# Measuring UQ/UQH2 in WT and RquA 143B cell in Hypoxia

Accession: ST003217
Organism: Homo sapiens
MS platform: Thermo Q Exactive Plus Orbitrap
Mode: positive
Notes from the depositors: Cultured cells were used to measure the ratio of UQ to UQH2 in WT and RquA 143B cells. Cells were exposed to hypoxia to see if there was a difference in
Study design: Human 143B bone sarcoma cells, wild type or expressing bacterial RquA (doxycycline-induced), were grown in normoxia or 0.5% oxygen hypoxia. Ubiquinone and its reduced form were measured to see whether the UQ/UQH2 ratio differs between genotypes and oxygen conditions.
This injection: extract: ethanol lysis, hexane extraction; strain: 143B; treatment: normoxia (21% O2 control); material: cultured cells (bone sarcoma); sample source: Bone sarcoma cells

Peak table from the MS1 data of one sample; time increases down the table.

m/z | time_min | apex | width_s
748.053 | 3.66 | 3.0e4 | 1
694.577 | 3.66 | 3.1e4 | 1
781.593 | 3.66 | 7.9e4 | 1
705.485 | 3.66 | 5.2e4 | 13
758.063 | 3.66 | 3.1e4 | 1
731.044 | 3.67 | 9.3e4 | 12
731.534 | 3.67 | 8.3e4 | 2
613.532 | 3.67 | 4.4e4 | 2
791.581 | 3.67 | 9.8e4 | 1
751.053 | 3.67 | 6.8e4 | 7
846.639 | 3.67 | 3.3e4 | 1
826.678 | 3.68 | 1.1e5 | 2
760.048 | 3.68 | 4.9e4 | 12
726.057 | 3.68 | 3.2e4 | 2
628.530 | 3.68 | 5.9e4 | 1
730.041 | 3.68 | 4.0e4 | 2
750.541 | 3.68 | 1.4e5 | 3
704.378 | 3.69 | 1.1e5 | 3
741.528 | 3.69 | 1.1e5 | 20
793.577 | 3.69 | 8.0e4 | 2
759.047 | 3.69 | 4.6e4 | 1
723.044 | 3.69 | 1.1e5 | 12
826.653 | 3.69 | 8.8e4 | 5
803.638 | 3.69 | 5.6e4 | 23
761.475 | 3.69 | 5.5e4 | 2
613.527 | 3.69 | 3.3e4 | 2
774.054 | 3.69 | 3.3e4 | 1
906.596 | 3.69 | 3.2e4 | 5
773.066 | 3.69 | 3.0e4 | 3
846.629 | 3.69 | 4.1e4 | 2
694.561 | 3.69 | 3.8e4 | 2
613.619 | 3.70 | 6.1e4 | 1
844.648 | 3.70 | 4.7e4 | 2
860.616 | 3.70 | 4.7e4 | 4
830.564 | 3.70 | 3.9e4 | 4
753.059 | 3.70 | 3.4e4 | 5
781.584 | 3.70 | 8.7e4 | 3
724.544 | 3.70 | 6.7e4 | 3
758.066 | 3.70 | 3.0e4 | 2
663.458 | 3.71 | 8.6e4 | 3
892.672 | 3.71 | 3.2e4 | 3
716.057 | 3.71 | 6.3e4 | 13
759.054 | 3.71 | 4.9e4 | 14
715.057 | 3.71 | 3.4e4 | 1
704.256 | 3.71 | 3.5e4 | 2
731.534 | 3.72 | 9.4e4 | 2
768.047 | 3.72 | 3.0e4 | 2
737.585 | 3.72 | 7.9e4 | 6
750.566 | 3.72 | 1.5e5 | 2
803.499 | 3.72 | 9.3e4 | 1
828.675 | 3.72 | 4.8e4 | 10
825.656 | 3.72 | 9.7e4 | 10
781.591 | 3.72 | 7.7e4 | 1
730.037 | 3.72 | 3.0e4 | 5
804.527 | 3.73 | 7.8e4 | 3
628.537 | 3.73 | 5.1e4 | 5
739.535 | 3.73 | 3.3e4 | 6
829.697 | 3.73 | 4.8e4 | 15
717.571 | 3.73 | 3.3e4 | 3
636.482 | 3.73 | 3.2e4 | 7
604.531 | 3.73 | 4.2e4 | 4
773.069 | 3.73 | 3.1e4 | 3
802.621 | 3.74 | 1.3e5 | 3
714.547 | 3.74 | 5.5e4 | 7
738.540 | 3.74 | 5.0e4 | 6
765.591 | 3.74 | 4.9e4 | 2
765.060 | 3.74 | 4.3e4 | 5
859.597 | 3.74 | 3.5e4 | 1
703.177 | 3.74 | 4.6e4 | 7
613.622 | 3.74 | 3.0e4 | 1
715.054 | 3.74 | 3.7e4 | 4
732.439 | 3.75 | 3.1e4 | 4
803.498 | 3.75 | 8.6e4 | 2
765.568 | 3.75 | 5.0e4 | 1
685.204 | 3.75 | 3.0e4 | 1
703.370 | 3.75 | 1.5e5 | 1
906.596 | 3.75 | 3.0e4 | 1
804.542 | 3.76 | 1.0e5 | 1
731.554 | 3.76 | 6.7e4 | 2
663.453 | 3.76 | 8.6e4 | 11
724.543 | 3.76 | 6.9e4 | 4
866.673 | 3.76 | 6.6e4 | 1
694.559 | 3.76 | 3.5e4 | 2
760.469 | 3.76 | 1.1e5 | 6
601.522 | 3.76 | 8.4e4 | 0
604.619 | 3.76 | 5.0e4 | 1
634.644 | 3.76 | 4.3e4 | 1
740.548 | 3.77 | 5.9e4 | 26
757.075 | 3.77 | 3.0e4 | 2
890.654 | 3.77 | 5.0e4 | 4
704.776 | 3.78 | 6.9e4 | 1
727.560 | 3.78 | 1.6e5 | 22
781.586 | 3.78 | 9.6e4 | 2
830.569 | 3.78 | 5.8e4 | 8
704.375 | 3.78 | 9.9e4 | 1
887.572 | 3.79 | 4.4e4 | 2
844.635 | 3.79 | 7.7e4 | 2
703.972 | 3.79 | 3.5e4 | 2
765.059 | 3.79 | 3.2e4 | 1
631.626 | 3.80 | 3.4e4 | 2
860.617 | 3.80 | 5.5e4 | 2
826.681 | 3.80 | 1.1e5 | 2
623.503 | 3.80 | 3.0e4 | 1
729.537 | 3.80 | 1.2e5 | 11
803.479 | 3.80 | 7.4e4 | 3
866.654 | 3.81 | 5.6e4 | 3
851.669 | 3.81 | 5.4e4 | 16
712.493 | 3.81 | 1.3e5 | 12
613.619 | 3.81 | 9.3e4 | 0
826.658 | 3.81 | 1.2e5 | 1
636.479 | 3.81 | 3.0e4 | 1
704.776 | 3.81 | 6.7e4 | 1
703.370 | 3.82 | 1.4e5 | 3
859.597 | 3.82 | 3.8e4 | 4
845.622 | 3.82 | 4.9e4 | 4
861.615 | 3.82 | 4.4e4 | 1
758.211 | 3.82 | 3.4e4 | 5
651.474 | 3.82 | 1.0e5 | 8
791.619 | 3.83 | 1.3e5 | 4
844.621 | 3.83 | 8.6e4 | 2
858.603 | 3.83 | 6.1e4 | 9
804.557 | 3.83 | 1.2e5 | 1
729.557 | 3.83 | 1.2e5 | 0
743.579 | 3.83 | 8.8e4 | 12
745.056 | 3.83 | 3.0e4 | 1
853.679 | 3.83 | 3.9e4 | 3
713.497 | 3.83 | 7.1e4 | 9
613.610 | 3.83 | 5.2e4 | 3
793.590 | 3.84 | 8.9e4 | 3
703.370 | 3.84 | 1.3e5 | 1
819.607 | 3.84 | 1.0e5 | 11
804.555 | 3.84 | 1.0e5 | 1
606.552 | 3.84 | 6.5e4 | 9
866.674 | 3.84 | 8.7e4 | 5
604.527 | 3.84 | 4.0e4 | 7
826.676 | 3.84 | 1.3e5 | 1
860.632 | 3.84 | 6.8e4 | 1
703.177 | 3.85 | 4.3e4 | 1
625.519 | 3.85 | 4.1e4 | 4
827.700 | 3.85 | 9.5e4 | 7
704.775 | 3.85 | 8.5e4 | 2
731.574 | 3.85 | 7.2e4 | 2
844.643 | 3.85 | 6.0e4 | 1
860.616 | 3.85 | 5.2e4 | 4
869.698 | 3.85 | 3.1e4 | 1
724.545 | 3.85 | 3.4e4 | 1
868.674 | 3.86 | 7.2e4 | 6
847.645 | 3.86 | 4.7e4 | 5
791.628 | 3.86 | 1.5e5 | 2
729.573 | 3.86 | 1.4e5 | 2
730.576 | 3.86 | 1.4e5 | 1
867.663 | 3.86 | 4.4e4 | 1
761.040 | 3.86 | 3.4e4 | 4
655.559 | 3.86 | 3.4e4 | 7
732.285 | 3.87 | 3.8e4 | 1
731.567 | 3.87 | 7.6e4 | 1
678.519 | 3.87 | 5.8e4 | 1
760.047 | 3.87 | 3.7e4 | 1
760.222 | 3.87 | 3.5e4 | 1
918.702 | 3.88 | 3.5e4 | 2
635.487 | 3.88 | 9.5e4 | 14
738.522 | 3.88 | 5.0e4 | 2
704.834 | 3.88 | 1.1e5 | 3
703.903 | 3.88 | 8.2e4 | 8
731.588 | 3.88 | 7.2e4 | 1
740.549 | 3.88 | 5.1e4 | 1
609.465 | 3.88 | 5.0e4 | 13
803.489 | 3.88 | 4.9e4 | 3
876.672 | 3.88 | 4.4e4 | 1
703.369 | 3.88 | 1.3e5 | 1
760.469 | 3.89 | 1.4e5 | 3
851.665 | 3.89 | 5.7e4 | 5
678.502 | 3.89 | 5.4e4 | 1
743.573 | 3.89 | 5.9e4 | 4
705.486 | 3.89 | 4.9e4 | 3
734.456 | 3.89 | 4.3e4 | 3
830.695 | 3.89 | 3.7e4 | 2
852.666 | 3.89 | 8.4e4 | 8
703.176 | 3.89 | 4.6e4 | 2
887.568 | 3.89 | 3.5e4 | 2
765.605 | 3.90 | 5.6e4 | 2
844.661 | 3.90 | 5.4e4 | 3
663.449 | 3.90 | 1.0e5 | 2
678.510 | 3.91 | 6.1e4 | 2
694.570 | 3.91 | 4.8e4 | 1
723.039 | 3.91 | 3.2e4 | 1
761.479 | 3.91 | 8.1e4 | 3
760.221 | 3.91 | 4.3e4 | 2
703.248 | 3.92 | 9.8e4 | 28
844.647 | 3.92 | 6.1e4 | 1
830.687 | 3.92 | 4.2e4 | 1
689.476 | 3.92 | 5.5e4 | 2
786.484 | 3.92 | 3.8e4 | 1
851.682 | 3.92 | 6.8e4 | 2
765.609 | 3.92 | 5.7e4 | 4
717.579 | 3.93 | 4.2e4 | 2
852.679 | 3.93 | 8.4e4 | 1
887.573 | 3.93 | 3.9e4 | 2
628.517 | 3.93 | 3.0e4 | 1
740.539 | 3.93 | 6.4e4 | 5
